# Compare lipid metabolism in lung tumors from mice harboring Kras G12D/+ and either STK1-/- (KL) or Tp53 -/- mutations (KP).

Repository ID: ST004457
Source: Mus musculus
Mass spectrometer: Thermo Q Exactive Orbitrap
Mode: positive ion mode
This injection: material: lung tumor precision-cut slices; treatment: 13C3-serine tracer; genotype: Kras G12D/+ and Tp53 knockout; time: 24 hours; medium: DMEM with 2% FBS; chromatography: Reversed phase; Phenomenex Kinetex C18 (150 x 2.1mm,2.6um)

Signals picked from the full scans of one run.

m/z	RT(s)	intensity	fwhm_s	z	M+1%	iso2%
375.214	262	1.6e6	6	1	20	-
317.211	262	1.4e6	7	1	22	-
335.222	262	1.3e6	7	1	21	-
318.191	263	1.1e6	14	-	-	-
397.306	263	6.9e5	10	1	22	-
315.264	264	1.0e6	8	1	15	-
332.208	265	2.0e6	2	-	-	-
457.327	266	7.8e5	7	1	27	-
353.187	267	4.7e6	6	1	18	5
258.206	267	1.4e6	8	1	15	-
296.162	267	6.9e5	6	1	13	-
280.188	268	5.8e6	6	1	15	-
359.290	268	1.1e6	6	1	20	-
451.314	270	1.8e6	6	1	25	-
411.322	271	2.6e6	7	1	25	4
268.188	273	6.9e6	8	1	13	-
325.285	273	1.2e6	6	1	17	-
471.343	273	1.9e6	6	1	25	4
284.162	273	7.1e5	7	1	15	-
493.325	274	8.1e5	8	1	24	-
455.348	275	6.4e5	12	1	28	-
315.264	277	1.1e6	6	1	11	-
257.222	277	6.4e5	5	1	15	-
314.233	279	1.3e6	7	1	16	-
336.214	279	6.6e5	5	1	16	-
465.330	279	5.0e6	5	1	25	3
502.396	279	1.1e6	5	1	27	-
734.570	279	8.9e5	28	-	-	-
399.199	280	6.7e5	13	1	18	-
485.359	281	2.6e6	6	1	30	5
507.341	281	1.1e6	8	1	26	-
329.243	281	6.5e5	6	1	17	-
270.206	281	1.3e6	6	1	16	-
469.364	282	9.9e5	7	1	26	-
327.162	282	6.4e5	7	1	15	-
272.222	283	4.9e6	5	1	17	-
310.178	283	9.3e5	5	1	13	-
378.212	285	2.6e6	6	1	17	-
427.317	285	7.9e5	6	1	26	-
449.299	286	7.8e5	5	1	23	-
467.348	286	7.8e5	5	1	27	-
516.412	287	2.3e6	4	1	25	-
495.319	287	9.0e5	5	1	24	-
499.374	287	1.0e6	6	-	-	-
298.178	289	2.5e6	7	1	15	8
362.217	289	2.3e6	13	1	16	-
297.253	289	7.6e5	5	1	20	-
319.270	289	6.2e5	8	1	15	-
271.227	289	2.3e6	13	1	17	-
437.337	290	8.8e5	5	1	31	-
339.300	291	8.9e5	6	1	22	-
418.243	292	1.5e6	5	1	19	-
341.232	292	8.3e5	6	1	22	-
329.175	293	6.3e5	6	1	22	-
452.249	293	1.8e6	7	1	20	-
343.259	293	1.7e6	6	1	18	-
690.502	293	6.2e5	7	1	35	-
463.314	294	1.7e6	5	1	27	6
441.332	294	1.8e6	6	1	27	-
286.201	294	9.4e5	7	1	16	-
398.290	294	6.6e5	25	1	23	-
530.427	295	3.0e6	5	1	26	4
509.335	295	1.3e6	4	1	22	-
341.157	295	6.7e5	8	-	-	-
372.274	296	6.7e5	8	-	-	-
250.178	296	3.5e6	8	1	23	-
295.227	296	1.1e6	16	1	18	-
266.152	296	8.8e5	9	1	13	-
516.208	298	4.1e6	8	1	25	7
365.170	298	1.0e6	5	1	14	-
704.518	299	1.1e6	5	1	37	-
451.353	299	9.8e5	5	1	28	-
682.536	299	7.3e5	5	1	41	-
353.280	300	9.4e5	5	1	20	-
449.149	300	7.1e5	4	1	18	-
311.269	301	3.8e6	5	1	18	-
333.251	301	7.0e5	5	-	-	-
452.385	302	9.2e5	5	1	28	-
455.348	303	3.6e6	7	1	26	4
477.330	303	3.2e6	5	1	27	5
387.180	303	1.5e6	5	1	21	-
467.384	304	1.7e6	6	1	27	-
383.168	304	1.3e6	5	1	17	-
696.552	304	8.3e5	5	1	44	-
327.264	304	7.9e5	5	1	19	-
408.272	304	6.5e5	6	1	24	-
386.290	305	1.4e6	7	1	22	-
507.377	305	1.1e6	6	1	30	-
718.534	305	1.1e6	5	1	41	-
266.173	306	1.3e6	5	1	13	-
411.358	307	1.2e6	5	1	23	-
512.406	307	7.8e5	5	1	28	-
451.351	307	6.6e5	5	1	24	-
310.235	309	2.4e6	6	1	16	-
360.274	310	6.7e5	6	1	19	-
467.294	310	1.8e6	8	1	30	6
441.368	311	6.5e5	6	1	27	-
469.363	312	4.2e6	5	1	28	4
491.345	312	3.7e6	5	1	27	4
382.295	312	2.4e6	16	1	23	-
659.405	312	1.1e6	6	1	33	43
481.400	313	2.0e6	5	1	29	-
384.333	313	1.6e6	5	1	20	-
263.200	313	9.7e5	6	1	17	-
521.392	313	8.8e5	5	1	30	-
367.295	313	6.8e5	5	1	21	-
347.267	313	2.6e6	5	1	20	-
423.358	313	1.2e6	13	1	27	-
269.175	313	8.5e5	6	1	19	-
327.008	314	1.8e6	20	-	-	-
313.237	314	1.8e6	7	1	20	-
674.505	314	6.9e5	9	1	36	-
329.005	314	1.9e6	20	-	-	-
400.306	315	7.3e6	6	1	24	3
258.206	315	2.2e6	5	1	15	-
280.188	315	1.3e6	5	1	12	-
422.287	316	3.8e6	8	1	23	-
459.354	316	7.9e5	9	1	25	-
425.373	316	2.1e6	5	1	25	-
465.366	316	1.1e6	5	1	28	-
256.227	317	1.7e6	8	1	15	-
425.337	318	1.0e6	7	1	23	-
644.458	318	7.7e5	10	1	33	-
424.303	322	6.9e5	36	1	25	-
509.393	322	6.6e5	6	1	26	-
285.242	323	9.8e5	21	1	19	-
437.374	323	1.5e6	9	1	27	-
399.322	323	8.5e5	5	1	23	-
732.547	323	6.8e5	7	1	33	-
337.105	323	6.7e5	5	1	20	-
406.293	324	1.7e6	32	1	21	-
626.187	324	7.6e5	5	1	33	-
414.321	325	9.4e5	6	1	21	-
315.195	325	8.5e5	6	1	16	-
439.353	326	2.6e6	6	1	28	3
676.523	326	9.7e5	5	1	38	7
433.331	328	1.4e6	5	1	32	-
702.500	328	9.8e5	7	1	36	-
397.342	328	7.9e5	5	1	29	-
297.242	332	1.4e6	8	1	19	-
464.337	332	7.3e5	5	1	26	-
325.201	333	6.6e5	6	1	19	-
409.342	333	8.5e5	6	1	23	-
453.368	334	3.2e6	6	1	27	4
690.539	334	9.2e5	5	1	43	10
734.526	335	9.6e5	6	1	36	9
344.280	335	2.8e6	4	1	19	-
413.337	336	2.2e6	5	1	26	-
435.319	336	8.0e5	4	1	20	10
319.224	336	7.6e5	4	1	18	-
428.337	336	6.8e5	6	1	25	-
690.499	336	1.5e6	6	1	32	8
387.193	337	2.7e6	5	1	21	-
381.251	337	1.6e6	4	1	20	7
402.343	338	9.0e5	4	1	19	-
646.473	338	1.9e6	5	1	36	-
279.232	339	3.4e6	8	1	19	2
261.181	339	7.6e5	5	1	11	-
311.126	339	2.0e6	7	1	14	5
685.583	339	1.6e6	4	1	36	10
353.316	339	7.0e5	5	1	25	-
599.263	339	6.6e5	5	1	26	-
441.368	340	6.9e5	11	1	27	-
332.279	340	6.6e5	8	1	22	-
357.311	340	6.3e5	10	1	23	-
602.447	340	1.9e6	6	1	31	5
270.315	341	3.5e6	7	1	17	-
411.358	341	1.7e6	5	1	23	-
289.180	341	9.9e5	10	1	18	-
271.274	343	2.5e6	8	1	19	-
558.421	343	2.1e6	6	1	28	5
253.216	344	1.8e6	8	1	16	-
288.253	344	7.5e5	7	1	16	-
293.209	344	2.1e6	6	1	16	8
294.206	344	1.1e6	5	1	17	-
364.284	344	9.2e5	42	-	-	-
371.326	344	7.7e5	8	1	22	-
388.305	345	2.4e6	6	1	20	-
514.395	345	2.1e6	6	1	25	5
343.132	346	6.3e5	5	1	18	-
423.358	346	2.0e6	6	1	28	4
445.340	346	6.3e5	5	1	25	-
303.232	347	1.2e6	7	1	18	-
299.162	347	7.9e5	5	1	13	-
470.368	348	2.0e6	6	1	24	4
442.352	348	6.4e5	6	-	-	-
427.353	349	5.5e6	5	1	27	3
449.335	349	1.8e6	4	1	25	8
327.078	349	1.6e6	6	1	18	-
486.401	349	1.0e6	4	1	26	-
350.305	350	4.1e6	27	1	26	-
572.437	350	7.2e5	8	-	-	-
434.311	350	7.8e5	5	1	17	-
279.195	350	7.6e5	9	1	17	-
355.152	351	2.2e6	6	1	15	-
426.342	351	1.9e6	6	1	16	5
328.215	351	1.5e6	5	1	16	6
253.214	351	1.9e6	5	1	16	-
404.292	351	8.0e5	14	1	21	-
323.267	352	1.9e6	6	1	18	-
